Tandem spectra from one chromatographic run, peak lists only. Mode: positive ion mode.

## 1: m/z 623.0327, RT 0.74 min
287.9359 4 / 289.9342 4 / 291.9271 4 / 331.9459 9 / 351.9497 7 / 393.9630 16 / 413.9702 12 / 415.9677 10 / 455.9850 15 / 457.9810 6 / 475.9894 20 / 477.9854 37 / 540.0040 91 / 541.0067 8 / 558.0142 29 / 623.0319 100

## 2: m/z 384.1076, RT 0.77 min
105.0431 1 / 136.0384 15 / 137.0375 2 / 148.0396 2 / 162.0560 27 / 163.0609 2 / 188.0374 15 / 192.0334 18 / 193.0387 1 / 206.0497 10 / 207.0520 2 / 216.0332 1 / 234.0465 20 / 235.0476 2 / 252.0583 100 / 253.0612 10 / 254.0626 1 / 384.1075 3

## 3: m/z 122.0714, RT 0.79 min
77.0082 57 / 78.0126 5 / 79.0242 50 / 80.0269 5 / 95.0211 26 / 96.0245 3 / 102.0203 1 / 103.0269 76 / 104.0305 10 / 105.0176 34 / 105.0430 100 / 106.0208 3 / 106.0470 13

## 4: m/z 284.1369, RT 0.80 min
79.0244 3 / 103.0276 3 / 105.0430 100 / 106.0465 8 / 122.0726 2 / 129.0458 2 / 132.0564 2 / 134.0724 23 / 135.0753 2 / 146.0733 2 / 162.0703 2 / 188.0888 3 / 204.0850 1 / 206.0996 3 / 248.1129 12 / 249.1174 1 / 266.1252 54 / 267.1286 7

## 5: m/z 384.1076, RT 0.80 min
136.0383 17 / 148.0405 3 / 162.0560 26 / 163.0581 3 / 188.0364 13 / 192.0328 14 / 205.0504 1 / 206.0500 14 / 234.0464 16 / 235.0491 1 / 252.0584 100 / 253.0607 9 / 331.2085 1 / 384.1065 3

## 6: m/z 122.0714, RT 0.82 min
72.9049 1 / 77.0083 54 / 78.0120 6 / 79.0245 45 / 80.0221 3 / 81.9084 1 / 95.0210 27 / 96.0231 3 / 103.0272 62 / 104.0310 9 / 105.0178 31 / 105.0428 100 / 106.0210 1 / 106.0459 13

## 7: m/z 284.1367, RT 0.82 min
103.0263 3 / 105.0431 100 / 106.0469 8 / 117.0447 2 / 122.0720 3 / 134.0726 23 / 135.0760 2 / 146.0746 3 / 160.0900 2 / 164.0855 3 / 176.0878 3 / 188.0875 3 / 200.0900 2 / 204.0832 2 / 206.0987 2 / 248.1133 16 / 266.1246 52 / 267.1277 6

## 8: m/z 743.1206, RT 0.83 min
105.0430 11 / 106.0474 1 / 122.0717 16 / 123.0734 1 / 477.9762 1 / 540.0082 3 / 622.0281 100 / 623.0320 17 / 624.0385 2

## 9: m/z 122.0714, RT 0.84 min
77.0085 58 / 78.0098 6 / 79.0238 37 / 80.0234 4 / 95.0215 24 / 96.0129 2 / 102.0199 3 / 103.0272 55 / 104.0307 12 / 105.0176 37 / 105.0433 100 / 106.0464 7

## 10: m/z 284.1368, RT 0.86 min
79.0248 4 / 103.0283 3 / 105.0430 100 / 106.0462 6 / 129.0440 2 / 134.0726 16 / 143.0328 1 / 143.0625 2 / 146.0753 1 / 164.0835 2 / 176.0888 2 / 188.0876 3 / 200.0884 3 / 206.1008 3 / 248.1130 18 / 249.1167 2 / 266.1247 48 / 267.1286 7

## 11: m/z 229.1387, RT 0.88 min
69.0359 6 / 70.0340 53 / 71.0365 8 / 84.9309 6 / 84.9987 100 / 86.0311 6 / 86.0659 30 / 109.0376 12 / 116.0441 79 / 121.0773 6 / 140.0255 5 / 140.0544 6 / 154.0657 5 / 167.0392 6 / 168.0832 6 / 172.1141 5 / 173.0602 8 / 185.0475 7

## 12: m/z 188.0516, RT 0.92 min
91.0258 19 / 115.0285 33 / 116.0341 6 / 117.0324 15 / 118.0396 100 / 119.0426 7 / 127.0309 3 / 128.0272 2 / 140.0264 2 / 142.0421 23 / 143.0501 66 / 144.0572 24 / 145.0605 2 / 146.0374 28 / 147.0406 3 / 155.0383 4 / 170.0394 10 / 188.0507 2

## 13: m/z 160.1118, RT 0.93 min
79.0242 4 / 90.0163 6 / 91.0257 7 / 103.0283 4 / 105.0460 6 / 115.0282 71 / 116.0253 10 / 117.0316 99 / 118.0344 7 / 130.0409 96 / 131.0470 13 / 132.0564 100 / 133.0599 5 / 140.0257 19 / 141.0305 4 / 142.0411 48 / 143.0473 14 / 158.0611 12

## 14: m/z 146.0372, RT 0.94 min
65.0065 4 / 77.0085 3 / 89.0093 8 / 90.0169 10 / 91.0254 100 / 92.0289 12 / 115.0295 26 / 116.0345 9 / 117.0315 67 / 118.0397 81 / 119.0414 8 / 127.0301 5 / 128.0236 3 / 129.0416 3 / 142.0431 4 / 143.0492 36 / 144.0568 43 / 146.0367 4

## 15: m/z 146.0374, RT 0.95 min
81.0023 2 / 89.0076 4 / 90.0156 4 / 91.0255 100 / 92.0291 9 / 104.0232 3 / 115.0288 32 / 116.0308 7 / 117.0321 94 / 118.0388 59 / 119.0415 5 / 127.0311 4 / 128.0352 10 / 129.0351 4 / 142.0419 6 / 143.0506 36 / 144.0579 38

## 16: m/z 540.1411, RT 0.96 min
127.0076 39 / 185.0784 32 / 188.0527 20 / 247.0389 17 / 275.0363 47 / 276.0383 8 / 303.0320 33 / 304.0359 10 / 313.0583 14 / 362.1080 56 / 363.1112 11 / 409.0773 18 / 437.0743 100 / 438.0792 30 / 439.0787 9 / 496.1506 83 / 497.1522 28 / 498.1461 8

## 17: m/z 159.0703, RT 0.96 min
90.0164 5 / 106.9642 5 / 115.0282 69 / 116.0273 13 / 117.0322 100 / 118.0373 16 / 130.0400 84 / 131.0496 5 / 132.0564 67 / 140.0274 14 / 142.0407 30 / 143.0515 12 / 157.0572 5 / 159.0683 17

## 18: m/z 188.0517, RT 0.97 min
91.0258 22 / 115.0284 39 / 116.0344 6 / 117.0334 15 / 118.0396 100 / 119.0433 5 / 127.0302 2 / 128.0300 3 / 141.0348 1 / 142.0419 25 / 143.0499 64 / 144.0573 23 / 145.0599 2 / 146.0375 28 / 147.0396 1 / 155.0385 5 / 170.0400 8 / 188.0516 2

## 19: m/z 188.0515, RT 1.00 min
84.0510 3 / 91.0259 23 / 92.0283 2 / 100.9714 2 / 115.0292 37 / 116.0344 8 / 117.0334 13 / 118.0395 100 / 119.0430 8 / 128.0324 3 / 142.0421 26 / 143.0505 57 / 144.0572 19 / 145.0393 2 / 145.0591 2 / 146.0379 23 / 155.0384 3 / 170.0398 10

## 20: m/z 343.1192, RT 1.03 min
73.9941 2 / 91.0260 23 / 92.0300 3 / 102.0279 3 / 121.0021 1 / 130.0414 2 / 144.0579 17 / 145.0574 3 / 157.0506 2 / 174.0710 75 / 175.0753 9 / 187.0915 2 / 220.0805 100 / 221.0847 10 / 222.0857 1 / 259.1320 2 / 297.0641 1 / 302.1742 3

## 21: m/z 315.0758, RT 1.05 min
121.0036 52 / 123.0192 20 / 131.0249 60 / 147.0214 65 / 163.0180 11 / 167.0646 10 / 175.0192 33 / 177.0486 8 / 195.0623 54 / 205.0471 22 / 207.0621 8 / 223.0591 100 / 224.0619 14 / 233.0441 22 / 241.0709 35 / 251.0561 31 / 269.0668 10 / 297.0634 42

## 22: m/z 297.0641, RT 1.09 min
121.0042 49 / 123.0194 18 / 131.0249 57 / 136.0389 100 / 147.0217 68 / 167.0641 15 / 175.0186 17 / 177.0490 12 / 195.0618 50 / 205.0474 24 / 207.0620 8 / 223.0593 76 / 224.0612 12 / 233.0424 18 / 234.0513 9 / 241.0726 15 / 251.0549 18 / 297.0655 15

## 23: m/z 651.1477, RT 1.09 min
269.0620 1 / 297.0641 11 / 298.0639 1 / 315.0705 2 / 327.0453 1 / 337.0580 100 / 338.0616 22 / 339.0642 4 / 353.0262 1 / 355.0715 6 / 356.0681 1 / 389.0532 2 / 491.1017 1 / 631.0842 1

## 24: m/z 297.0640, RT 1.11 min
107.0238 10 / 121.0048 43 / 123.0193 17 / 131.0246 77 / 136.0376 52 / 147.0215 73 / 167.0640 21 / 175.0196 20 / 195.0614 69 / 196.0634 11 / 205.0475 34 / 206.0491 10 / 207.0615 11 / 223.0588 100 / 224.0633 14 / 233.0425 19 / 241.0703 20 / 251.0548 10

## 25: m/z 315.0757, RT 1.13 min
121.0037 58 / 123.0193 20 / 131.0250 64 / 147.0216 67 / 163.0178 12 / 167.0651 12 / 175.0188 35 / 177.0499 10 / 195.0618 66 / 205.0477 28 / 207.0624 9 / 223.0587 100 / 224.0634 10 / 233.0445 19 / 241.0698 34 / 251.0559 29 / 269.0667 8 / 297.0635 41

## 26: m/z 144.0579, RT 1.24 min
65.0064 2 / 77.0078 4 / 89.0097 7 / 90.0177 7 / 91.0256 29 / 92.0291 3 / 103.0258 5 / 105.0195 3 / 115.0284 74 / 116.0328 15 / 117.0330 50 / 118.0391 5 / 126.0221 4 / 127.0293 16 / 128.0256 16 / 129.0314 4 / 142.0417 18 / 144.0573 100

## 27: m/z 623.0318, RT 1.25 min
289.9313 5 / 331.9441 9 / 351.9511 6 / 353.9476 4 / 393.9634 14 / 413.9706 10 / 415.9651 12 / 455.9823 14 / 475.9884 15 / 477.9858 32 / 478.9815 4 / 540.0036 78 / 541.0090 9 / 558.0140 28 / 623.0311 100

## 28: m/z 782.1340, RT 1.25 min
144.0577 100 / 145.0613 12 / 161.0863 16 / 162.0895 2 / 622.0279 20 / 623.0324 3

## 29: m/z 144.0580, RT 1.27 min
77.0084 5 / 89.0101 5 / 90.0175 7 / 91.0257 28 / 102.0192 2 / 103.0268 5 / 105.0184 3 / 115.0285 79 / 116.0332 18 / 117.0335 51 / 118.0399 8 / 126.0220 3 / 127.0298 15 / 128.0264 10 / 129.0272 4 / 134.0368 2 / 142.0418 17 / 144.0575 100

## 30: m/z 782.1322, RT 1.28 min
143.0499 2 / 144.0579 100 / 145.0615 11 / 161.0864 18 / 162.0892 3 / 622.0292 18 / 623.0334 3

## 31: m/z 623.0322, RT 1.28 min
289.9308 4 / 331.9431 8 / 351.9503 7 / 393.9629 15 / 413.9703 10 / 415.9659 11 / 455.9820 16 / 457.9789 5 / 475.9893 17 / 477.9851 32 / 540.0040 76 / 541.0051 8 / 558.0148 25 / 623.0323 100

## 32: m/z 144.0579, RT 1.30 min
77.0081 4 / 89.0099 7 / 90.0178 7 / 91.0255 30 / 95.0212 2 / 102.0189 2 / 103.0278 6 / 105.0188 2 / 115.0285 73 / 116.0331 16 / 117.0333 51 / 118.0422 5 / 126.0207 4 / 127.0301 12 / 128.0282 10 / 129.0322 4 / 142.0422 14 / 144.0571 100

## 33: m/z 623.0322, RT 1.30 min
269.9239 4 / 289.9308 5 / 331.9427 11 / 351.9529 5 / 353.9468 4 / 393.9633 17 / 413.9691 10 / 415.9651 9 / 455.9822 11 / 457.9823 4 / 475.9894 19 / 477.9848 28 / 540.0036 85 / 541.0072 8 / 558.0168 26 / 623.0316 100

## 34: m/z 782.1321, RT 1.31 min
144.0579 100 / 145.0608 13 / 161.0863 15 / 162.0882 3 / 622.0277 16 / 623.0340 2

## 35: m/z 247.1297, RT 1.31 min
91.0231 2 / 105.0420 2 / 115.0266 3 / 117.0450 3 / 118.0401 41 / 119.0418 2 / 142.0422 7 / 143.0499 15 / 144.0582 44 / 145.0627 4 / 146.0370 100 / 147.0410 7 / 155.0379 3 / 170.0391 16 / 171.0442 1 / 172.9903 1 / 188.0518 46 / 189.0550 4

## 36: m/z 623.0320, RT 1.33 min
269.9239 4 / 289.9312 5 / 290.9146 5 / 331.9452 10 / 351.9495 7 / 353.9496 4 / 393.9640 19 / 413.9703 11 / 415.9673 13 / 455.9845 15 / 457.9761 4 / 475.9912 16 / 477.9845 29 / 540.0036 91 / 541.0072 9 / 558.0154 31 / 623.0311 100

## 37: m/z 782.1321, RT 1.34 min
143.0498 2 / 144.0579 100 / 145.0614 13 / 161.0861 16 / 162.0885 2 / 622.0281 21 / 623.0341 3

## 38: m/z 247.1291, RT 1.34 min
115.0288 3 / 117.0447 3 / 118.0395 40 / 119.0419 4 / 142.0424 7 / 143.0494 14 / 144.0576 29 / 145.0607 2 / 146.0373 100 / 147.0406 8 / 155.0378 3 / 160.0535 1 / 170.0396 12 / 171.0420 1 / 188.0513 40 / 189.0548 3

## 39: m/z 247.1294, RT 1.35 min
91.0258 1 / 115.0286 3 / 117.0428 4 / 118.0395 43 / 119.0433 4 / 142.0419 7 / 143.0498 11 / 144.0576 35 / 145.0612 3 / 146.0373 100 / 147.0404 9 / 155.0380 1 / 160.0543 2 / 170.0394 15 / 171.0424 1 / 188.0517 39 / 189.0546 3

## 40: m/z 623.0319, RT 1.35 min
289.9290 5 / 291.9249 4 / 331.9442 6 / 351.9499 7 / 393.9635 17 / 413.9707 13 / 415.9655 11 / 455.9795 16 / 457.9758 6 / 475.9899 17 / 477.9854 30 / 540.0033 90 / 541.0057 10 / 558.0137 26 / 623.0311 100

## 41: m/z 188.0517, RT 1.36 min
91.0258 29 / 115.0284 36 / 116.0328 7 / 117.0323 17 / 118.0395 100 / 119.0430 10 / 127.0290 3 / 128.0244 3 / 129.0315 3 / 132.0558 3 / 142.0422 23 / 143.0499 76 / 144.0569 29 / 146.0363 35 / 147.0385 4 / 155.0391 7 / 170.0389 15 / 188.0506 3

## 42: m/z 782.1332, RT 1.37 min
144.0574 100 / 145.0611 17 / 161.0858 21 / 162.0892 2 / 210.0343 2 / 269.1129 2 / 622.0294 19 / 623.0305 2

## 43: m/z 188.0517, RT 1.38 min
91.0258 15 / 115.0283 41 / 116.0341 4 / 117.0337 16 / 118.0398 100 / 119.0428 8 / 128.0263 2 / 130.0402 2 / 132.0590 2 / 142.0420 21 / 143.0497 75 / 144.0560 22 / 146.0372 41 / 147.0441 3 / 155.0400 7 / 170.0394 10 / 171.0408 2 / 188.0502 2

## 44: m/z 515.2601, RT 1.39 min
182.0382 41 / 183.0425 5 / 210.0350 100 / 211.0381 13 / 212.0404 1 / 269.1125 94 / 270.1162 18 / 271.1198 2

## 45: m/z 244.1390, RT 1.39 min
84.9991 3 / 91.0259 2 / 115.0285 5 / 117.0438 3 / 118.0396 45 / 119.0426 2 / 142.0423 7 / 143.0497 13 / 144.0578 30 / 145.0607 2 / 146.0373 100 / 147.0402 4 / 155.0384 2 / 160.0542 2 / 170.0394 13 / 188.0517 37 / 189.0542 1

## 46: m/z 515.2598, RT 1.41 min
182.0383 41 / 183.0428 6 / 200.0524 1 / 210.0355 100 / 211.0381 15 / 269.1123 97 / 270.1152 16 / 515.2587 1

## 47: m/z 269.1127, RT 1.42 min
98.9472 8 / 109.0394 6 / 130.9766 5 / 136.0398 21 / 136.9674 6 / 164.9617 5 / 176.9812 6 / 182.0384 100 / 210.0349 34

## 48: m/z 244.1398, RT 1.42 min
84.9993 2 / 91.0257 2 / 115.0283 4 / 117.0427 3 / 118.0399 44 / 119.0433 2 / 142.0420 6 / 143.0501 14 / 144.0578 30 / 145.0602 1 / 146.0373 100 / 147.0408 3 / 160.0542 1 / 170.0396 13 / 188.0517 37 / 189.0555 1

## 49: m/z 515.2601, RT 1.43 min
182.0385 41 / 183.0419 5 / 210.0352 100 / 211.0384 14 / 269.1129 97 / 270.1162 16 / 271.1201 2

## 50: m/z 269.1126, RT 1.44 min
98.9478 7 / 112.9652 4 / 117.0450 5 / 130.9808 7 / 136.0382 25 / 148.9936 4 / 154.9774 5 / 179.0010 6 / 182.0372 100 / 182.9758 10 / 183.0422 6 / 187.1070 4 / 200.9892 6 / 210.0344 40 / 211.0383 7

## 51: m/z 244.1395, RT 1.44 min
84.9992 2 / 91.0259 2 / 115.0281 5 / 117.0435 3 / 118.0397 45 / 119.0428 2 / 142.0424 8 / 143.0499 13 / 144.0204 1 / 144.0578 34 / 145.0615 2 / 146.0372 100 / 147.0410 4 / 155.0379 2 / 160.0542 2 / 170.0398 14 / 188.0517 39 / 189.0551 1

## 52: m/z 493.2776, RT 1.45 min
118.0394 1 / 143.0474 1 / 144.0567 2 / 146.0377 17 / 147.0420 2 / 182.0371 1 / 188.0519 100 / 189.0554 12 / 210.0343 2 / 247.1290 23 / 248.1324 2 / 269.1114 3

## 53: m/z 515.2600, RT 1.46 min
182.0381 47 / 183.0412 5 / 210.0352 100 / 211.0393 13 / 212.0408 1 / 269.1127 92 / 270.1150 16

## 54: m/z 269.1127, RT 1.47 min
98.9473 5 / 121.0756 4 / 130.9772 7 / 134.9189 4 / 136.0373 23 / 136.9678 7 / 148.9901 4 / 154.9786 5 / 182.0386 100 / 183.0412 6 / 188.8993 4 / 210.0339 22 / 269.1146 6

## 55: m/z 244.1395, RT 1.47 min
84.9993 3 / 91.0257 3 / 115.0289 5 / 117.0437 3 / 118.0396 47 / 119.0428 2 / 142.0417 7 / 143.0498 12 / 144.0213 1 / 144.0579 30 / 145.0616 1 / 146.0373 100 / 147.0402 4 / 155.0379 1 / 160.0534 2 / 170.0396 13 / 188.0514 38 / 189.0559 1

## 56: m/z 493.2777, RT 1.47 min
144.0567 2 / 146.0376 14 / 164.9086 1 / 170.0398 3 / 182.0394 2 / 185.0635 2 / 188.0514 100 / 189.0543 12 / 210.0368 3 / 244.1408 3 / 247.1290 23 / 248.1348 2 / 269.1213 2 / 279.1239 2 / 323.0815 1

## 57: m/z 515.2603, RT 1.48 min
182.0383 44 / 183.0424 4 / 210.0350 100 / 211.0383 13 / 212.0391 1 / 269.1126 93 / 270.1158 16 / 271.1201 2

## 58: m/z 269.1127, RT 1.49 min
121.0410 6 / 136.0375 37 / 136.9670 6 / 182.0383 100 / 183.0405 10 / 191.0014 6 / 210.0340 38 / 211.0383 7

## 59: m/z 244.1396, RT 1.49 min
83.0200 1 / 84.9994 7 / 91.0255 2 / 101.0324 1 / 115.0286 4 / 117.0416 3 / 118.0397 49 / 119.0432 3 / 142.0425 7 / 143.0501 14 / 144.0578 35 / 146.0375 100 / 147.0412 3 / 155.0392 1 / 160.0539 2 / 170.0397 14 / 185.0609 1 / 188.0514 40

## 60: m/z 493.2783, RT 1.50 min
101.0328 2 / 144.0596 5 / 146.0367 23 / 182.0388 7 / 188.0514 100 / 189.0545 12 / 210.0378 8 / 244.1402 5 / 245.1430 3 / 247.1284 27 / 248.1324 7 / 269.1130 6

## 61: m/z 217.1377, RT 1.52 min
71.0575 3 / 84.0146 100 / 84.9286 4 / 88.0839 12 / 94.9852 5 / 98.9458 4 / 102.0274 6 / 128.9599 4 / 130.0257 55 / 131.0283 5 / 144.0560 4 / 154.1022 4 / 169.0553 4 / 171.1323 7 / 172.1144 5 / 200.1104 70 / 201.1135 6 / 202.1141 5

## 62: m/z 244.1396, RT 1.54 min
83.0195 10 / 84.9991 43 / 86.0028 2 / 91.0254 2 / 101.0325 3 / 115.0283 5 / 117.0431 3 / 118.0397 53 / 119.0423 2 / 142.0419 7 / 143.0504 17 / 144.0574 34 / 146.0374 100 / 147.0407 4 / 170.0395 12 / 185.0612 6 / 188.0517 31 / 244.1400 2

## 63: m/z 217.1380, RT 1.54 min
71.0548 3 / 83.0300 3 / 84.0148 100 / 84.9986 7 / 85.0188 7 / 88.0840 9 / 94.9846 3 / 102.0278 11 / 121.0045 2 / 130.0258 62 / 131.0291 3 / 143.0194 2 / 171.1281 11 / 175.0586 2 / 200.1096 48 / 201.1156 2 / 217.1393 3

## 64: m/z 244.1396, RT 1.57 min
83.0196 18 / 84.9991 100 / 86.0028 3 / 91.0252 3 / 101.0325 10 / 115.0283 4 / 117.0420 3 / 118.0392 33 / 142.0419 6 / 143.0497 11 / 144.0579 19 / 144.0791 5 / 146.0375 71 / 147.0400 3 / 170.0401 11 / 185.0611 10 / 188.0518 27 / 244.1399 3

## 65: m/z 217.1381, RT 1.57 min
81.0420 2 / 83.0307 4 / 84.0150 100 / 84.9986 9 / 85.0196 4 / 88.0831 7 / 94.9844 2 / 102.0283 11 / 105.0442 2 / 118.0386 2 / 128.9620 2 / 130.0256 62 / 131.0282 3 / 158.9028 2 / 171.1294 9 / 200.1101 35 / 201.1119 6 / 215.0656 2

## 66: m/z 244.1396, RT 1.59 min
83.0196 20 / 84.9991 100 / 86.0026 4 / 101.0320 8 / 117.0418 1 / 118.0399 16 / 129.0529 2 / 142.0420 4 / 143.0501 5 / 144.0579 9 / 144.0784 6 / 146.0375 31 / 147.0388 1 / 170.0389 5 / 185.0619 10 / 187.0616 2 / 188.0516 14 / 244.1390 4

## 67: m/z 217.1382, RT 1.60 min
71.0536 3 / 83.0279 3 / 84.0153 100 / 85.0005 11 / 85.0189 2 / 88.0834 10 / 94.9867 2 / 102.0268 5 / 130.0257 75 / 131.0300 6 / 154.0997 3 / 171.1291 7 / 200.1106 48

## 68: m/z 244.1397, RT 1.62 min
83.0197 21 / 84.9992 100 / 86.0021 3 / 91.0249 1 / 101.0327 5 / 118.0399 9 / 119.0459 1 / 142.0440 2 / 143.0501 2 / 144.0581 7 / 144.0789 7 / 146.0374 18 / 170.0380 2 / 185.0620 12 / 186.0658 1 / 188.0515 7 / 215.0884 1 / 244.1404 1

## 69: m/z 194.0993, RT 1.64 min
77.0086 6 / 79.0235 13 / 103.0260 15 / 105.0184 5 / 105.0431 100 / 106.0454 6 / 107.0215 5 / 135.0208 6

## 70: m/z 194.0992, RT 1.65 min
77.0074 9 / 79.0232 6 / 91.0286 3 / 103.0278 22 / 105.0198 5 / 105.0431 100 / 106.0474 6 / 107.0223 8 / 134.0749 5 / 135.0218 13

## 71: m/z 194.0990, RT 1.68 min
79.0242 22 / 98.0321 4 / 103.0282 10 / 105.0178 7 / 105.0431 100 / 106.0461 8 / 107.0221 10 / 135.0222 16 / 148.0536 4

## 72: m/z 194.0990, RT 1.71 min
79.0238 15 / 95.0226 9 / 103.0259 19 / 105.0189 5 / 105.0428 100 / 106.0460 11 / 107.0196 8 / 135.0201 11 / 150.0665 4

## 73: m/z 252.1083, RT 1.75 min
79.0248 5 / 84.9300 7 / 103.0287 11 / 105.0433 100 / 106.0489 6 / 121.9271 5 / 136.9060 5 / 141.0001 5 / 155.0624 5 / 182.9762 5 / 192.0848 15 / 206.0994 7

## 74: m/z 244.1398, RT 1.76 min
83.0202 10 / 84.9995 100 / 105.0407 5 / 115.0282 6 / 118.0391 9 / 119.0418 6 / 123.0207 5 / 125.0349 5 / 142.0443 5 / 144.0594 8 / 146.0368 15 / 186.1276 6 / 187.0565 29 / 188.0539 16 / 215.0534 8 / 228.0622 6

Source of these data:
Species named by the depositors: Several mushrooms species
Acquired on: impact HD
Study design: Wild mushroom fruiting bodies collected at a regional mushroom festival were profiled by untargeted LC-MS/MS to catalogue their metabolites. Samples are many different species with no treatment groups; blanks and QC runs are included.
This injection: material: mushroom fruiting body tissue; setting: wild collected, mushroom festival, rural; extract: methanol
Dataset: Mount Pisgah Mushrooms 2019 Samples
MassIVE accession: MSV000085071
